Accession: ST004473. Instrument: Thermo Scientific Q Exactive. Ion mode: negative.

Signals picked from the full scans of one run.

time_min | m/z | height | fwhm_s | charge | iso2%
13.82 | 78.937 | 5.1e5 | 15 | - | -
13.82 | 194.862 | 4.7e5 | 15 | - | -
13.82 | 549.103 | 3.9e5 | 12 | - | -
13.82 | 414.846 | 2.9e5 | 15 | - | -
13.82 | 175.946 | 2.4e5 | 27 | - | -
13.82 | 140.977 | 2.0e5 | 31 | - | -
13.85 | 608.836 | 2.3e5 | 24 | - | -
13.88 | 125.900 | 2.3e5 | 10 | - | -
13.93 | 74.025 | 9.1e5 | 38 | - | -
13.97 | 211.001 | 2.2e5 | 13 | - | -
14.02 | 237.989 | 4.7e5 | 14 | - | -
14.02 | 334.880 | 3.9e5 | 37 | - | -
14.02 | 423.030 | 3.2e5 | 19 | 1 | -
14.05 | 96.940 | 1.4e6 | 10 | - | -
14.05 | 78.982 | 2.9e5 | 14 | - | -
14.05 | 78.937 | 2.3e5 | 12 | - | -
14.05 | 125.900 | 2.2e5 | 24 | - | -
14.17 | 115.076 | 4.0e5 | 9 | - | -
14.19 | 97.007 | 4.0e5 | 13 | - | -
14.25 | 96.932 | 3.4e5 | 8 | - | -
14.28 | 95.980 | 2.9e5 | 34 | - | -
14.36 | 96.940 | 1.0e6 | 10 | - | -
14.42 | 475.990 | 2.0e5 | 27 | - | -
14.44 | 74.025 | 7.1e5 | 44 | - | -
14.44 | 378.013 | 5.2e5 | 34 | 1 | -
14.44 | 324.083 | 2.7e5 | 39 | - | -
14.44 | 125.900 | 2.3e5 | 23 | - | -
14.44 | 362.039 | 2.2e5 | 40 | - | -
14.48 | 182.059 | 3.4e5 | 38 | - | -
14.48 | 122.985 | 3.4e5 | 35 | - | -
14.53 | 97.000 | 9.6e5 | 27 | - | -
14.53 | 425.146 | 2.2e5 | 27 | 1 | -
14.56 | 244.059 | 6.6e5 | 40 | 1 | -
14.56 | 241.958 | 2.3e5 | 29 | - | -
14.56 | 218.035 | 2.3e5 | 32 | - | -
14.58 | 97.001 | 8.3e5 | 10 | - | -
14.58 | 337.001 | 3.4e5 | 22 | - | -
14.58 | 241.963 | 2.1e5 | 20 | - | -
14.61 | 96.932 | 2.6e5 | 13 | - | -
14.67 | 112.986 | 7.6e5 | 176 | - | -
14.95 | 115.076 | 4.3e5 | 167 | - | -
14.98 | 97.000 | 6.7e5 | 14 | - | -
15.01 | 96.940 | 7.1e5 | 14 | - | -
15.03 | 106.041 | 6.1e5 | 1 | - | -
15.06 | 96.939 | 6.7e5 | 5 | - | -
15.10 | 97.006 | 2.3e5 | 5 | - | -
15.11 | 97.000 | 6.4e5 | 7 | - | -
15.12 | 119.017 | 1.4e6 | 156 | - | -
15.13 | 76.970 | 3.3e5 | 120 | - | -
15.15 | 74.025 | 5.1e5 | 2 | - | -
15.18 | 97.000 | 6.3e5 | 2 | - | -
15.19 | 74.025 | 5.3e5 | 5 | - | -
15.20 | 96.940 | 5.8e5 | 3 | - | -
15.24 | 96.939 | 6.2e5 | 5 | - | -
15.24 | 106.041 | 3.2e5 | 2 | - | -
15.27 | 74.025 | 5.1e5 | 4 | - | -
15.30 | 97.001 | 5.4e5 | 2 | - | -
15.32 | 74.025 | 4.6e5 | 3 | - | -
15.32 | 96.933 | 2.0e5 | 7 | - | -
15.33 | 96.940 | 3.0e5 | 3 | - | -
15.33 | 97.000 | 6.0e5 | 2 | - | -
15.34 | 194.906 | 1.0e6 | 58 | - | -
15.36 | 96.939 | 5.9e5 | 3 | - | -
15.38 | 97.000 | 6.1e5 | 3 | - | -
15.39 | 125.900 | 2.1e5 | 13 | - | -
15.40 | 96.939 | 6.2e5 | 2 | - | -
15.41 | 74.025 | 4.7e5 | 3 | - | -
15.43 | 96.938 | 5.0e5 | 2 | - | -
15.43 | 74.025 | 4.7e5 | 3 | - | -
15.43 | 96.939 | 5.9e5 | 2 | - | -
15.47 | 96.939 | 6.0e5 | 3 | - | -
15.49 | 97.001 | 5.1e5 | 3 | - | -
15.51 | 74.025 | 4.5e5 | 4 | - | -
15.53 | 134.895 | 9.7e5 | 3 | - | -
15.53 | 97.000 | 6.1e5 | 3 | - | -
15.53 | 132.868 | 4.0e5 | 16 | - | -
15.53 | 134.865 | 2.3e5 | 15 | - | -
15.55 | 96.933 | 2.1e5 | 5 | - | -
15.56 | 96.939 | 5.6e5 | 2 | - | -
15.57 | 134.047 | 3.3e5 | 336 | - | -
15.57 | 125.900 | 2.8e5 | 11 | - | -
15.57 | 96.940 | 4.8e5 | 3 | - | -
15.61 | 97.000 | 7.3e5 | 7 | - | -
15.61 | 97.007 | 2.2e5 | 6 | - | -
15.62 | 96.939 | 7.2e5 | 6 | - | -
15.63 | 96.933 | 2.3e5 | 3 | - | -
15.63 | 125.900 | 2.5e5 | 3 | - | -
15.66 | 125.900 | 2.5e5 | 13 | - | -
15.66 | 97.006 | 2.4e5 | 2 | - | -
15.66 | 96.939 | 7.5e5 | 3 | - | -
15.68 | 96.939 | 7.6e5 | 4 | - | -
15.68 | 96.933 | 2.6e5 | 3 | - | -
15.70 | 96.940 | 8.1e5 | 2 | - | -
15.70 | 97.001 | 5.2e5 | 2 | - | -
15.70 | 74.025 | 4.8e5 | 10 | - | -
15.73 | 74.025 | 4.4e5 | 3 | - | -
15.74 | 96.939 | 8.4e5 | 2 | - | -
15.74 | 96.933 | 2.7e5 | 5 | - | -
15.76 | 97.000 | 9.1e5 | 6 | - | -
15.77 | 96.939 | 9.2e5 | 3 | - | -
15.77 | 97.006 | 2.9e5 | 9 | - | -
15.77 | 96.999 | 2.6e5 | 3 | - | -
15.80 | 97.001 | 8.0e5 | 2 | - | -
15.80 | 96.933 | 3.0e5 | 3 | - | -
15.81 | 96.999 | 8.3e5 | 1 | - | -
15.83 | 97.000 | 9.2e5 | 3 | - | -
15.84 | 194.937 | 3.5e5 | 68 | - | -
15.85 | 197.895 | 3.3e5 | 57 | - | -
15.86 | 74.025 | 4.5e5 | 2 | - | -
15.86 | 97.001 | 9.5e5 | 2 | - | -
15.87 | 96.933 | 3.3e5 | 3 | - | -
15.88 | 97.005 | 2.8e5 | 2 | - | -
15.89 | 97.000 | 9.6e5 | 1 | - | -
15.91 | 97.006 | 3.3e5 | 3 | - | -
15.91 | 74.025 | 4.4e5 | 5 | - | -
15.92 | 97.000 | 9.9e5 | 2 | - | -
15.92 | 96.940 | 9.6e5 | 2 | - | -
15.92 | 125.900 | 2.2e5 | 12 | - | -
15.92 | 97.005 | 2.8e5 | 3 | - | -
15.93 | 122.033 | 2.2e5 | 4 | 1 | -
15.95 | 118.051 | 4.5e5 | 61 | - | -
15.96 | 105.038 | 1.2e6 | 201 | - | -
15.96 | 74.025 | 4.0e5 | 2 | - | -
15.96 | 96.939 | 1.0e6 | 6 | - | -
15.98 | 96.940 | 9.6e5 | 1 | - | -
15.98 | 96.939 | 1.0e6 | 1 | - | -
15.99 | 97.000 | 9.9e5 | 6 | - | -
15.99 | 98.974 | 5.9e5 | 146 | - | -
15.99 | 96.933 | 3.0e5 | 3 | - | -
16.01 | 97.007 | 3.0e5 | 1 | - | -
16.01 | 96.939 | 1.0e6 | 2 | - | -
16.03 | 97.001 | 8.6e5 | 2 | - | -
16.04 | 292.924 | 1.3e6 | 42 | - | -
16.04 | 412.883 | 3.3e5 | 53 | - | -
16.05 | 97.001 | 9.5e5 | 1 | - | -
16.05 | 96.933 | 3.4e5 | 4 | - | -
16.05 | 87.009 | 6.7e5 | 167 | - | -
16.07 | 97.001 | 8.5e5 | 2 | - | -
16.07 | 98.972 | 3.5e5 | 36 | - | -
16.08 | 134.895 | 1.0e6 | 1 | - | -
16.08 | 136.892 | 3.5e5 | 1 | - | -
16.08 | 147.030 | 3.4e5 | 45 | 1 | -
16.09 | 96.934 | 3.0e5 | 4 | - | -
16.09 | 96.939 | 1.0e6 | 2 | - | -
16.10 | 334.880 | 3.0e5 | 60 | - | -
16.11 | 103.040 | 3.8e5 | 281 | - | -
16.12 | 97.000 | 9.8e5 | 6 | - | -
16.13 | 97.006 | 3.3e5 | 10 | - | -
16.15 | 74.025 | 4.1e5 | 14 | - | -
16.15 | 96.940 | 7.4e5 | 3 | - | -
16.16 | 123.902 | 3.9e5 | 23 | - | -
16.16 | 96.933 | 3.1e5 | 2 | - | -
16.17 | 96.939 | 9.6e5 | 7 | - | -
16.18 | 96.933 | 3.1e5 | 2 | - | -
16.25 | 96.939 | 9.1e5 | 2 | - | -
16.25 | 96.933 | 3.1e5 | 4 | - | -
16.27 | 96.939 | 8.9e5 | 8 | - | -
16.27 | 97.001 | 8.1e5 | 3 | - | -
16.27 | 97.007 | 2.6e5 | 3 | - | -
16.28 | 96.933 | 2.9e5 | 1 | - | -
16.29 | 96.932 | 2.5e5 | 5 | - | -
16.31 | 222.135 | 4.0e5 | 24 | - | -
16.31 | 74.025 | 3.7e5 | 6 | - | -
16.35 | 96.940 | 7.1e5 | 2 | - | -
16.35 | 122.033 | 2.5e5 | 29 | - | -
16.36 | 97.006 | 2.7e5 | 3 | - | -
16.37 | 254.913 | 9.7e5 | 76 | - | -
16.40 | 74.025 | 3.7e5 | 2 | - | -
16.44 | 96.939 | 7.4e5 | 1 | - | -
16.49 | 74.025 | 3.8e5 | 6 | - | -
16.51 | 96.940 | 6.4e5 | 1 | - | -
16.51 | 97.006 | 2.4e5 | 4 | - | -
16.52 | 96.939 | 7.1e5 | 1 | - | -
16.54 | 96.940 | 6.5e5 | 3 | - | -
16.55 | 97.001 | 6.1e5 | 3 | - | -
16.56 | 74.025 | 3.5e5 | 10 | - | -
16.57 | 97.000 | 6.8e5 | 2 | - | -
16.57 | 97.007 | 2.2e5 | 2 | - | -
16.58 | 96.939 | 6.7e5 | 1 | - | -
16.63 | 314.881 | 2.8e5 | 42 | - | -
16.65 | 274.873 | 3.4e5 | 34 | - | -
16.67 | 83.025 | 2.8e5 | 37 | - | -
16.68 | 96.938 | 5.1e5 | 6 | - | -
16.70 | 74.025 | 3.7e5 | 20 | 1 | -
16.71 | 76.970 | 3.2e5 | 42 | - | -
16.72 | 156.998 | 4.8e5 | 181 | - | -
16.73 | 119.017 | 1.4e6 | 48 | 1 | -
16.73 | 194.906 | 1.3e6 | 28 | - | -
16.73 | 96.934 | 2.0e5 | 5 | - | -
16.74 | 252.924 | 2.6e5 | 29 | - | -
16.74 | 272.884 | 2.4e5 | 24 | - | -
16.75 | 195.906 | 2.1e5 | 26 | 1 | -
16.76 | 96.939 | 6.1e5 | 4 | - | -
16.77 | 95.980 | 3.8e5 | 156 | - | -
16.77 | 96.933 | 2.0e5 | 3 | - | -
16.77 | 97.000 | 6.1e5 | 5 | - | -
16.78 | 97.006 | 2.0e5 | 3 | - | -
16.79 | 96.977 | 2.4e5 | 11 | - | -
16.80 | 96.939 | 5.5e5 | 2 | - | -
16.81 | 156.001 | 7.2e5 | 198 | - | -
16.82 | 140.965 | 3.8e5 | 2 | - | -
16.82 | 140.962 | 3.6e5 | 2 | - | -
16.82 | 235.954 | 2.5e5 | 5 | - | -
16.84 | 120.038 | 5.9e5 | 366 | - | -
16.84 | 97.000 | 5.3e5 | 4 | - | -
16.84 | 120.035 | 4.8e5 | 221 | - | -
16.84 | 116.973 | 2.1e5 | 3 | - | -
16.85 | 141.081 | 3.5e5 | 2 | - | -
16.86 | 117.056 | 2.2e5 | 274 | - | -
16.86 | 96.939 | 5.1e5 | 3 | - | -
16.87 | 87.009 | 6.3e5 | 5 | - | -
16.87 | 100.986 | 5.6e5 | 3 | - | -
16.88 | 73.029 | 4.3e5 | 2 | - | -
16.88 | 118.051 | 3.4e5 | 11 | - | -
16.89 | 96.939 | 4.1e5 | 2 | - | -
16.89 | 129.056 | 7.4e5 | 342 | - | -
16.89 | 97.000 | 4.4e5 | 2 | - | -
16.90 | 140.954 | 1.0e6 | 3 | - | -
16.90 | 101.024 | 5.9e5 | 12 | - | -
16.91 | 140.952 | 1.3e6 | 1 | - | -
16.91 | 115.040 | 1.1e6 | 194 | - | -
16.91 | 220.945 | 4.3e5 | 7 | - | -
16.92 | 176.984 | 1.7e6 | 12 | 1 | -
16.92 | 298.932 | 8.0e5 | 12 | - | -
16.92 | 100.986 | 7.5e5 | 9 | - | -
16.92 | 162.960 | 6.6e5 | 7 | - | -
16.92 | 276.950 | 3.8e5 | 11 | - | -
16.92 | 240.947 | 3.4e5 | 8 | - | -
16.92 | 228.932 | 2.7e5 | 7 | - | -
16.92 | 320.914 | 2.1e5 | 7 | - | -
16.92 | 144.975 | 5.4e5 | 10 | - | -
16.92 | 188.939 | 2.8e5 | 7 | - | -
16.92 | 76.970 | 2.4e5 | 6 | - | -
16.93 | 120.035 | 5.1e5 | 14 | - | -
16.93 | 179.976 | 3.2e5 | 15 | - | -
16.93 | 92.034 | 2.4e5 | 10 | - | -
16.94 | 158.939 | 2.6e5 | 3 | - | -
16.94 | 126.905 | 1.6e6 | 10 | - | -
16.94 | 75.009 | 1.2e6 | 2 | - | -
16.94 | 306.919 | 2.0e5 | 5 | - | -
16.95 | 116.929 | 1.5e6 | 4 | - | -
16.95 | 262.955 | 9.5e5 | 11 | - | -
16.95 | 116.072 | 1.3e6 | 2 | - | -
16.95 | 180.977 | 2.1e5 | 8 | - | -
16.96 | 310.935 | 3.5e5 | 7 | - | -
16.96 | 270.943 | 8.9e5 | 8 | - | -
16.96 | 304.940 | 6.2e5 | 10 | - | -
16.96 | 154.947 | 4.0e5 | 5 | - | -
16.96 | 302.948 | 3.7e5 | 7 | - | -
16.96 | 101.061 | 3.1e5 | 6 | - | -
16.96 | 145.971 | 2.3e5 | 3 | - | -
16.96 | 82.003 | 2.3e5 | 2 | - | -
16.96 | 281.108 | 2.2e5 | 2 | - | -
16.96 | 242.965 | 2.2e5 | 7 | - | -
16.97 | 119.017 | 1.3e6 | 4 | - | -
16.97 | 106.041 | 1.2e6 | 2 | - | -
16.97 | 101.981 | 8.6e5 | 3 | - | -
16.97 | 200.955 | 8.2e5 | 21 | - | -
16.97 | 83.025 | 4.6e5 | 5 | - | -
16.97 | 99.038 | 3.1e5 | 9 | - | -
16.97 | 136.991 | 2.5e5 | 61 | - | -
16.97 | 258.987 | 5.7e5 | 13 | - | -
16.97 | 87.009 | 5.5e5 | 13 | - | -
16.97 | 196.983 | 4.0e5 | 14 | - | -
16.97 | 232.979 | 3.9e5 | 6 | - | -
16.97 | 384.951 | 3.7e5 | 8 | - | -
16.97 | 235.954 | 2.3e5 | 4 | - | -
16.98 | 172.958 | 1.3e6 | 6 | - | -
16.98 | 154.062 | 7.3e5 | 11 | 1 | -
16.98 | 330.964 | 2.3e5 | 6 | - | -
16.98 | 227.087 | 2.3e5 | 243 | - | -
16.99 | 103.040 | 3.9e5 | 12 | - | -
16.99 | 484.920 | 2.1e5 | 6 | - | -
16.99 | 352.946 | 1.0e6 | 10 | - | -
16.99 | 156.998 | 4.7e5 | 21 | - | -
16.99 | 305.197 | 3.6e5 | 4 | - | -
16.99 | 299.006 | 3.3e5 | 8 | - | -
17.00 | 344.959 | 8.9e5 | 12 | - | -
17.00 | 118.041 | 2.1e5 | 207 | - | -
17.00 | 106.041 | 8.8e5 | 2 | - | -
17.00 | 434.949 | 8.6e5 | 10 | - | -
17.00 | 196.994 | 3.8e5 | 6 | - | -
17.00 | 412.967 | 3.2e5 | 7 | - | -
17.01 | 142.075 | 3.4e5 | 4 | - | -
17.01 | 181.089 | 2.8e5 | 5 | - | -
17.01 | 223.130 | 5.0e5 | 3 | - | -
17.01 | 223.150 | 3.2e5 | 2 | - | -
17.02 | 180.931 | 2.9e5 | 10 | - | -
17.02 | 96.939 | 2.4e5 | 9 | - | -
17.02 | 122.022 | 8.2e5 | 25 | - | -
17.02 | 73.029 | 5.3e5 | 9 | - | -
17.02 | 380.935 | 4.9e5 | 14 | - | -
17.02 | 222.892 | 4.0e5 | 4 | - | -
17.02 | 143.999 | 2.0e5 | 9 | - | -
17.03 | 224.015 | 2.7e5 | 5 | - | -
17.03 | 138.988 | 2.7e5 | 2 | - | -
17.03 | 304.817 | 2.3e5 | 3 | - | -
17.03 | 157.006 | 2.3e5 | 53 | - | -
17.03 | 516.952 | 7.7e5 | 14 | - | -
17.03 | 139.730 | 2.0e5 | 5 | - | -
17.04 | 75.009 | 9.7e5 | 35 | - | -
17.04 | 386.943 | 5.4e5 | 12 | 3 | -
17.04 | 494.970 | 5.3e5 | 13 | - | -
17.04 | 466.954 | 2.8e5 | 7 | - | -
17.04 | 548.957 | 2.6e5 | 3 | - | -
17.04 | 263.151 | 2.1e5 | 6 | - | -
17.04 | 106.041 | 9.0e5 | 2 | - | -
17.04 | 166.984 | 7.8e5 | 8 | - | -
17.04 | 83.025 | 5.8e5 | 2 | - | -
17.04 | 141.966 | 4.2e5 | 5 | - | -
17.04 | 462.938 | 4.0e5 | 8 | - | -
17.04 | 121.014 | 2.6e5 | 5 | - | -
17.05 | 386.779 | 3.6e5 | 4 | - | -
17.05 | 262.874 | 2.5e5 | 6 | - | -
17.05 | 97.027 | 2.1e5 | 3 | - | -
17.05 | 222.911 | 1.1e6 | 5 | - | -
17.05 | 598.955 | 9.9e5 | 16 | 1 | -
17.05 | 304.849 | 6.6e5 | 2 | - | -
17.05 | 82.003 | 4.8e5 | 6 | - | -
17.05 | 223.148 | 4.4e5 | 4 | - | -
17.05 | 305.228 | 2.7e5 | 4 | - | -
17.05 | 556.944 | 2.2e5 | 4 | - | -
17.06 | 532.983 | 1.6e6 | 34 | - | -
17.06 | 223.127 | 1.5e6 | 2 | - | -
17.06 | 576.973 | 6.8e5 | 16 | - | -
17.06 | 483.966 | 3.7e5 | 1 | - | -
17.06 | 248.986 | 2.7e5 | 3 | - | -
17.06 | 451.986 | 2.7e5 | 3 | - | -
17.06 | 263.148 | 2.6e5 | 3 | - | -
17.06 | 330.989 | 2.5e5 | 4 | - | -
17.06 | 544.941 | 2.5e5 | 7 | - | -
17.06 | 139.728 | 2.2e5 | 3 | - | -
17.06 | 224.999 | 9.3e5 | 35 | - | -
17.06 | 295.089 | 3.5e5 | 8 | - | -
17.06 | 638.947 | 3.3e5 | 5 | - | -
17.06 | 554.014 | 2.8e5 | 4 | - | -
17.06 | 612.950 | 2.6e5 | 2 | - | -
17.06 | 345.220 | 2.1e5 | 2 | - | -
17.06 | 587.967 | 2.1e5 | 1 | - | -
17.07 | 304.857 | 9.9e5 | 2 | - | -
17.07 | 100.010 | 5.4e5 | 21 | - | -
17.07 | 557.953 | 2.8e5 | 6 | - | -
17.07 | 696.933 | 2.3e5 | 8 | - | -
17.07 | 106.041 | 1.7e6 | 1 | - | -
17.07 | 213.086 | 1.2e6 | 18 | - | -
17.07 | 83.025 | 9.3e5 | 2 | - | -
17.07 | 225.995 | 5.5e5 | 9 | - | -
17.07 | 109.041 | 4.1e5 | 2 | - | -
17.07 | 265.075 | 3.9e5 | 10 | - | -
17.07 | 98.975 | 3.0e5 | 10 | - | -
17.07 | 122.033 | 2.2e5 | 3 | - | -
17.08 | 180.038 | 4.4e5 | 8 | - | -
17.08 | 227.005 | 3.8e5 | 7 | - | -
17.08 | 307.998 | 3.5e5 | 7 | - | -
17.08 | 236.065 | 2.3e5 | 3 | - | -
17.08 | 222.913 | 1.6e6 | 5 | 1 | -
17.08 | 304.850 | 1.1e6 | 4 | - | -
17.08 | 390.001 | 4.7e5 | 9 | - | -
17.08 | 221.031 | 2.3e5 | 5 | - | -
17.09 | 197.049 | 7.2e5 | 12 | - | -
17.09 | 120.017 | 4.0e5 | 6 | - | -
17.09 | 424.982 | 2.9e5 | 5 | - | -
17.09 | 595.492 | 2.5e5 | 1 | - | -
17.09 | 340.990 | 2.5e5 | 2 | - | -
17.09 | 262.876 | 2.4e5 | 3 | - | -
17.09 | 140.009 | 2.3e5 | 4 | - | -
17.09 | 78.959 | 1.6e6 | 1 | - | -
17.09 | 329.988 | 6.9e5 | 18 | - | -
17.09 | 223.145 | 4.4e5 | 3 | - | -
17.09 | 305.223 | 3.3e5 | 2 | - | -
17.09 | 551.975 | 2.0e5 | 2 | - | -
17.09 | 755.976 | 2.0e5 | 1 | - | -
17.10 | 468.946 | 6.1e5 | 19 | - | -
17.10 | 171.028 | 3.1e5 | 14 | - | -
17.10 | 101.011 | 2.0e5 | 2 | - | -
17.10 | 222.894 | 5.8e5 | 5 | - | -
17.10 | 183.014 | 3.6e5 | 5 | - | -
17.10 | 451.986 | 3.0e5 | 2 | - | -
17.11 | 180.042 | 4.9e5 | 8 | - | -
17.11 | 304.821 | 4.5e5 | 5 | - | -
17.11 | 201.020 | 2.7e5 | 2 | - | -
17.11 | 756.952 | 2.6e5 | 2 | - | -
17.11 | 430.983 | 2.5e5 | 2 | - | -
17.11 | 386.737 | 2.3e5 | 4 | - | -
17.11 | 616.988 | 3.2e5 | 2 | - | -
17.11 | 628.966 | 2.3e5 | 5 | - | -
17.11 | 650.987 | 2.2e5 | 2 | - | -
17.12 | 546.474 | 4.8e5 | 9 | - | -
17.12 | 181.087 | 3.6e5 | 5 | - | -
17.12 | 263.149 | 3.1e5 | 5 | - | -
17.12 | 720.950 | 2.7e5 | 2 | - | -
17.12 | 171.103 | 2.7e5 | 4 | - | -
17.12 | 345.220 | 2.5e5 | 4 | - | -
17.12 | 802.952 | 3.8e5 | 4 | - | -
17.12 | 377.092 | 3.1e5 | 4 | - | -
17.13 | 82.003 | 7.4e5 | 13 | - | -
17.13 | 99.038 | 3.3e5 | 2 | - | -
17.13 | 505.473 | 2.5e5 | 3 | - | -
17.13 | 832.983 | 4.5e5 | 2 | - | -
17.13 | 636.464 | 2.2e5 | 2 | - | -
